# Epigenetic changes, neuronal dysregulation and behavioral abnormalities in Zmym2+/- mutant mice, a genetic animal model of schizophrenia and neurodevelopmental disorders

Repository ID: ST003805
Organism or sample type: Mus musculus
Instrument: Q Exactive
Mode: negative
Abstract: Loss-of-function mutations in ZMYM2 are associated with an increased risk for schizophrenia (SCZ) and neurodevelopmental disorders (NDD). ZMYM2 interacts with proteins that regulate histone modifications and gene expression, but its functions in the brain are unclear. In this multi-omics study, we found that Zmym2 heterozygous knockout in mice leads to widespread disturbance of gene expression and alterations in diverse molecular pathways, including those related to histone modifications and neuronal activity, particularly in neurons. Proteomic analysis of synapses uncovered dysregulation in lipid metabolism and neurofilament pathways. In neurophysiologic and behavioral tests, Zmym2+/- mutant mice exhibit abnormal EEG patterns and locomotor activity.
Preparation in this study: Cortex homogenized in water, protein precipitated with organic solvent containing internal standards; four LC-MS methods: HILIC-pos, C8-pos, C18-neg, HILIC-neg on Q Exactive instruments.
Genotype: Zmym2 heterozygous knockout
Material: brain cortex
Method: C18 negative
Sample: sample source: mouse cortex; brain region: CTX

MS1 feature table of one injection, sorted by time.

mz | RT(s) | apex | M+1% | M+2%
131.036 | 998 | 1.6e6 | - | -
145.052 | 998 | 9.4e5 | - | -
133.052 | 998 | 7.9e5 | - | -
134.889 | 999 | 8.0e5 | - | -
134.902 | 999 | 3.9e5 | - | -
149.981 | 999 | 2.9e5 | - | -
136.886 | 999 | 2.8e5 | - | -
116.924 | 999 | 2.7e5 | - | -
90.009 | 999 | 3.7e5 | - | -
116.025 | 1000 | 2.0e6 | - | -
145.052 | 1000 | 1.5e6 | - | -
130.041 | 1000 | 1.4e6 | - | -
149.988 | 1000 | 1.1e6 | - | -
83.025 | 1000 | 1.1e6 | - | -
157.052 | 1000 | 1.1e6 | - | -
172.063 | 1000 | 1.0e6 | - | -
107.044 | 1000 | 7.2e5 | - | -
118.041 | 1000 | 6.8e5 | - | -
120.057 | 1000 | 6.7e5 | - | -
93.009 | 1000 | 5.5e5 | - | -
145.015 | 1000 | 3.4e5 | - | -
80.001 | 1000 | 3.0e5 | - | -
150.001 | 1000 | 1.2e6 | - | -
138.890 | 1000 | 1.1e6 | - | -
134.900 | 1000 | 7.2e5 | 11 | 86
99.926 | 1000 | 6.8e5 | - | -
136.886 | 1000 | 3.2e5 | - | -
134.909 | 1000 | 2.7e5 | - | -
149.976 | 1000 | 4.6e5 | - | -
99.926 | 1002 | 6.2e5 | - | -
134.911 | 1002 | 2.8e5 | - | -
146.011 | 1002 | 1.8e6 | - | -
150.014 | 1002 | 4.5e5 | - | -
122.976 | 1002 | 1.6e6 | - | -
134.889 | 1002 | 6.9e5 | - | -
156.012 | 1002 | 2.8e5 | - | -
117.929 | 1003 | 2.5e6 | - | -
131.036 | 1004 | 7.3e5 | - | -
107.036 | 1004 | 8.5e5 | - | -
131.036 | 1005 | 7.0e5 | - | -
134.000 | 1006 | 2.5e6 | - | -
459.293 | 1006 | 6.4e5 | - | -
150.012 | 1007 | 4.5e5 | - | -
134.911 | 1007 | 2.9e5 | - | -
134.880 | 1007 | 2.6e5 | - | -
107.036 | 1007 | 1.6e6 | - | -
149.989 | 1007 | 1.0e6 | - | -
149.978 | 1007 | 4.4e5 | - | -
145.052 | 1008 | 8.3e5 | - | -
90.009 | 1008 | 4.0e5 | - | -
83.025 | 1008 | 7.0e5 | - | -
138.890 | 1009 | 8.5e5 | - | -
150.991 | 1009 | 1.9e6 | - | -
149.989 | 1009 | 1.2e6 | - | -
149.979 | 1009 | 2.6e5 | - | -
134.890 | 1009 | 5.5e5 | - | -
83.025 | 1010 | 2.2e6 | - | -
130.041 | 1010 | 1.9e6 | - | -
172.063 | 1010 | 1.5e6 | - | -
157.052 | 1010 | 1.4e6 | - | -
133.052 | 1010 | 1.2e6 | - | -
118.041 | 1010 | 1.2e6 | - | -
134.036 | 1010 | 7.0e5 | - | -
132.057 | 1010 | 6.9e5 | - | -
121.052 | 1010 | 6.3e5 | - | -
213.089 | 1010 | 6.2e5 | - | -
93.009 | 1010 | 5.9e5 | - | -
159.067 | 1010 | 5.8e5 | - | -
186.078 | 1010 | 5.7e5 | - | -
147.067 | 1010 | 5.0e5 | - | -
171.067 | 1010 | 4.8e5 | - | -
149.975 | 1010 | 4.2e5 | - | -
102.010 | 1010 | 3.4e5 | - | -
198.078 | 1010 | 3.0e5 | - | -
146.011 | 1011 | 1.8e6 | - | -
145.052 | 1011 | 1.7e6 | - | -
107.044 | 1011 | 1.2e6 | - | -
90.009 | 1011 | 1.1e6 | - | -
83.025 | 1011 | 9.4e5 | - | -
149.988 | 1011 | 8.9e5 | - | -
130.041 | 1011 | 8.3e5 | - | -
172.063 | 1011 | 7.7e5 | - | -
157.052 | 1011 | 6.7e5 | - | -
92.025 | 1011 | 6.3e5 | - | -
118.041 | 1011 | 6.0e5 | - | -
99.926 | 1011 | 5.7e5 | - | -
134.890 | 1011 | 4.6e5 | - | -
120.057 | 1011 | 4.5e5 | - | -
132.057 | 1011 | 4.1e5 | - | -
121.052 | 1011 | 3.9e5 | - | -
116.025 | 1011 | 3.9e5 | - | -
159.067 | 1011 | 3.8e5 | - | -
117.020 | 1011 | 3.1e5 | - | -
149.988 | 1012 | 1.1e6 | - | -
134.890 | 1012 | 6.7e5 | - | -
150.004 | 1012 | 4.1e5 | - | -
150.009 | 1012 | 2.8e5 | - | -
149.981 | 1012 | 2.7e5 | - | -
150.970 | 1012 | 4.3e5 | - | -
150.012 | 1012 | 4.0e5 | - | -
149.977 | 1012 | 3.1e5 | - | -
138.970 | 1014 | 1.1e6 | - | -
145.052 | 1015 | 1.9e6 | - | -
90.010 | 1015 | 1.2e6 | - | -
107.044 | 1015 | 1.1e6 | - | -
83.025 | 1015 | 9.4e5 | - | -
130.041 | 1015 | 9.1e5 | - | -
172.063 | 1015 | 8.5e5 | - | -
157.052 | 1015 | 7.9e5 | - | -
120.057 | 1015 | 5.5e5 | - | -
92.025 | 1015 | 5.1e5 | - | -
117.020 | 1015 | 3.6e5 | - | -
121.052 | 1015 | 3.4e5 | - | -
159.067 | 1015 | 3.3e5 | - | -
171.067 | 1015 | 3.2e5 | - | -
213.089 | 1015 | 2.8e5 | - | -
147.067 | 1015 | 2.8e5 | - | -
146.011 | 1015 | 1.6e6 | - | -
150.010 | 1015 | 2.7e5 | - | -
117.929 | 1015 | 2.1e6 | - | -
146.011 | 1016 | 1.2e6 | - | -
131.036 | 1017 | 1.8e6 | - | -
130.041 | 1017 | 6.9e5 | - | -
131.036 | 1018 | 2.6e6 | - | -
145.052 | 1018 | 1.2e6 | - | -
130.041 | 1018 | 1.0e6 | - | -
157.052 | 1018 | 7.7e5 | - | -
133.052 | 1018 | 7.2e5 | - | -
83.025 | 1018 | 6.9e5 | - | -
116.025 | 1018 | 6.6e5 | - | -
172.063 | 1018 | 6.1e5 | - | -
120.057 | 1018 | 4.8e5 | - | -
90.010 | 1018 | 4.2e5 | - | -
213.089 | 1018 | 4.1e5 | - | -
132.057 | 1018 | 3.2e5 | - | -
117.929 | 1019 | 1.8e6 | - | -
122.976 | 1019 | 9.8e5 | - | -
150.013 | 1019 | 3.5e5 | - | -
117.929 | 1020 | 2.4e6 | - | -
137.892 | 1020 | 1.9e6 | - | -
146.011 | 1020 | 1.5e6 | - | -
110.008 | 1020 | 1.1e6 | - | -
149.988 | 1020 | 8.9e5 | - | -
134.889 | 1020 | 3.4e5 | - | -
149.989 | 1020 | 7.8e5 | - | -
131.036 | 1020 | 4.5e5 | - | -
90.009 | 1021 | 1.9e6 | - | -
150.991 | 1021 | 1.5e6 | - | -
116.025 | 1021 | 5.1e5 | - | -
117.020 | 1021 | 3.0e5 | - | -
132.900 | 1022 | 2.4e6 | - | -
137.892 | 1022 | 1.6e6 | - | -
158.047 | 1022 | 2.8e5 | - | -
145.052 | 1022 | 1.5e6 | - | -
130.041 | 1022 | 1.4e6 | - | -
107.044 | 1022 | 1.1e6 | - | -
172.063 | 1022 | 1.0e6 | - | -
157.052 | 1022 | 9.9e5 | - | -
133.052 | 1022 | 8.5e5 | - | -
120.057 | 1022 | 6.8e5 | - | -
213.089 | 1022 | 5.5e5 | - | -
171.067 | 1022 | 5.3e5 | - | -
116.025 | 1022 | 5.2e5 | - | -
118.041 | 1022 | 5.1e5 | - | -
186.078 | 1022 | 4.6e5 | - | -
132.057 | 1022 | 4.5e5 | - | -
92.025 | 1022 | 4.4e5 | - | -
121.052 | 1022 | 3.9e5 | - | -
147.068 | 1022 | 3.6e5 | - | -
159.067 | 1022 | 3.5e5 | - | -
136.898 | 1022 | 3.4e5 | - | -
91.030 | 1022 | 3.2e5 | - | -
198.078 | 1022 | 2.9e5 | - | -
137.892 | 1023 | 1.5e6 | - | -
132.900 | 1023 | 2.2e6 | - | -
132.900 | 1024 | 2.0e6 | - | -
150.013 | 1025 | 2.5e5 | - | -
131.036 | 1026 | 7.2e5 | - | -
107.036 | 1027 | 2.0e6 | - | -
145.052 | 1027 | 9.6e5 | - | -
90.010 | 1027 | 8.4e5 | - | -
116.025 | 1027 | 4.2e5 | - | -
133.052 | 1027 | 4.2e5 | - | -
157.052 | 1027 | 4.1e5 | - | -
118.041 | 1027 | 3.2e5 | - | -
91.030 | 1027 | 2.8e5 | - | -
120.057 | 1027 | 2.6e5 | - | -
132.900 | 1027 | 1.6e6 | - | -
131.036 | 1028 | 9.7e5 | - | -
130.041 | 1028 | 4.1e5 | - | -
117.929 | 1029 | 9.6e5 | - | -
137.892 | 1030 | 1.3e6 | - | -
138.970 | 1030 | 6.4e5 | - | -
150.012 | 1030 | 3.2e5 | - | -
156.012 | 1030 | 2.6e5 | - | -
145.052 | 1030 | 1.9e6 | - | -
132.900 | 1030 | 1.8e6 | - | -
90.010 | 1030 | 1.7e6 | - | -
107.044 | 1030 | 1.4e6 | - | -
130.041 | 1030 | 1.0e6 | - | -
